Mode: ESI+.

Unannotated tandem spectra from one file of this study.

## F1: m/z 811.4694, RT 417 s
625.3708;23,626.3745;8,754.4498;100,755.4523;45,756.4550;12

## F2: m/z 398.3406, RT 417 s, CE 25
398.2317;1,398.3406;100,398.4480;1

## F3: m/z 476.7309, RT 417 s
129.0545;3,309.1171;7,310.1208;1,398.3407;100,399.3440;28,400.3474;5,437.7488;7,438.7512;1,443.2682;4

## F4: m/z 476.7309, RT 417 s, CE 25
86.0966;2,96.8860;4,98.9757;7,116.9857;4,143.0010;4,158.9964;6,161.0117;5,170.9963;5,177.0069;12,189.0065;4,201.0058;2,219.0167;8,237.0275;18,255.0390;3,299.6740;4,308.6787;13,309.1802;4,317.6843;14,318.1852;3,322.2382;3,343.6706;4,350.6805;4,380.6995;46,381.2008;13,389.7050;13,390.2083;5,398.3407;64,399.3444;15,426.3364;2,440.3507;8,453.7286;45,454.2301;20,454.3324;2,462.7325;2,476.7313;100

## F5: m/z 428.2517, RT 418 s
401.7625;100,402.7654;18

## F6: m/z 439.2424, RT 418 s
428.2517;100,429.2546;14

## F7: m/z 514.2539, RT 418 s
401.7625;13,402.7654;2,428.2517;100,429.2546;14,439.2425;7,440.2470;1,447.2250;4,448.2285;1

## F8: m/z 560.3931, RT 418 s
111.0441;3,129.0545;3,239.0907;5,257.1013;4,275.1117;4,293.1223;31,294.1256;4,309.1171;7,310.1208;1,398.3407;100,399.3440;28,400.3474;5,437.7488;7,438.7512;1,443.2682;4,445.7460;24,446.7489;4,476.7309;2

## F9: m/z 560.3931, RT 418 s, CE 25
62.2628;1,62.2664;5,67.8136;1,140.0965;1,560.3932;100

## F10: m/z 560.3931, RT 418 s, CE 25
62.2664;5,140.0962;1,560.3932;100

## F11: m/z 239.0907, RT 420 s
111.0441;100

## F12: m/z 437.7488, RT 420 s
111.0441;3,239.0907;5,257.1013;4,275.1117;4,398.3407;100,399.3440;28,400.3474;5

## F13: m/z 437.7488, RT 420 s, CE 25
86.0966;1,96.8873;1,437.7489;100

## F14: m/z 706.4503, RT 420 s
111.0441;2,257.1013;3,275.1117;3,293.1223;22,294.1256;3,398.3407;70,399.3440;20,400.3474;3,437.7488;5,476.7309;1,560.3931;100,561.3965;35,562.3994;7,563.4017;1

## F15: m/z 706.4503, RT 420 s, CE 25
78.4903;1,78.4954;5,560.3939;1,706.4506;100

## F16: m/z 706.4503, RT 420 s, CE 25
78.4902;1,78.4954;5,706.4506;100

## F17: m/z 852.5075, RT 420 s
111.0441;2,227.1748;6,239.0907;3,257.1013;3,275.1117;3,293.1223;22,294.1256;3,437.7488;5,468.7337;3,560.3931;100,561.3965;35,562.3994;7,563.4017;1,706.4503;26,707.4532;15,708.4569;4

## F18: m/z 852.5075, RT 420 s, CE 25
706.4485;1,852.5076;100

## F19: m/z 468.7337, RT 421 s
227.1748;27,228.1786;3,239.0907;16,240.0941;2,257.1013;12,275.1117;12,293.1223;100,294.1256;13,295.1263;3

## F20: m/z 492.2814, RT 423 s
360.1908;100,361.1939;18

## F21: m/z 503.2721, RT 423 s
360.1908;14,361.1939;2,492.2814;100,493.2845;16

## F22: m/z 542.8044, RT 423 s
492.2814;100,493.2845;16,503.2721;18,504.2780;2

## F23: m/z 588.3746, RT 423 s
588.3746;100

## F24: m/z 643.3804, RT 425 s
435.2415;100,436.2460;35,439.2425;83,636.3390;91,637.3420;40

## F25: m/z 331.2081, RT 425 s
331.2082;100

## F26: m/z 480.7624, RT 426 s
227.1751;56,228.1786;7,445.2440;100,446.2468;17,456.2349;18,457.2385;4

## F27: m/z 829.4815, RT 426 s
227.1751;53,228.1786;7,435.2415;9,436.2460;3,439.2425;7,636.3390;8,637.3420;4,643.3804;100,644.3835;40,645.3864;10

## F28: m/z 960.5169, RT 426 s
364.1650;100,365.1685;24,480.7625;44,481.7654;6

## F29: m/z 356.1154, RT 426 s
227.1749;100,228.1787;11

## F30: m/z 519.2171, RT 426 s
519.2167;100

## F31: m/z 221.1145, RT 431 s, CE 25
221.1144;100

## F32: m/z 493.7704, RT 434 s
462.7859;100,463.7892;17

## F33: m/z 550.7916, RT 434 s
493.7704;100,494.7761;40,495.7792;7

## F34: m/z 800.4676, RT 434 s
493.7704;34,494.7761;14,495.7792;3,550.7917;13,551.7947;5,607.3340;51,608.3384;15,618.3246;7,619.3318;58,620.3348;18,621.3332;2,651.4432;100,652.4463;37,653.4518;7

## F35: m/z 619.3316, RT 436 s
462.7859;63,463.7892;11,493.7704;100,494.7761;40,495.7792;7,550.7917;39,551.7947;14

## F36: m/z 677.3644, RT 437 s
433.2281;79,434.2305;10,462.7859;100,463.7892;17

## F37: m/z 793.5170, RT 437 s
493.7704;100,494.7761;40,495.7792;7

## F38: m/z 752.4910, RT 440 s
358.2277;18,685.4274;100,686.4319;37,687.4368;11

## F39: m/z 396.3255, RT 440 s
396.3257;100

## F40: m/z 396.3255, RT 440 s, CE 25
82.0655;1,84.0811;1,396.3254;100
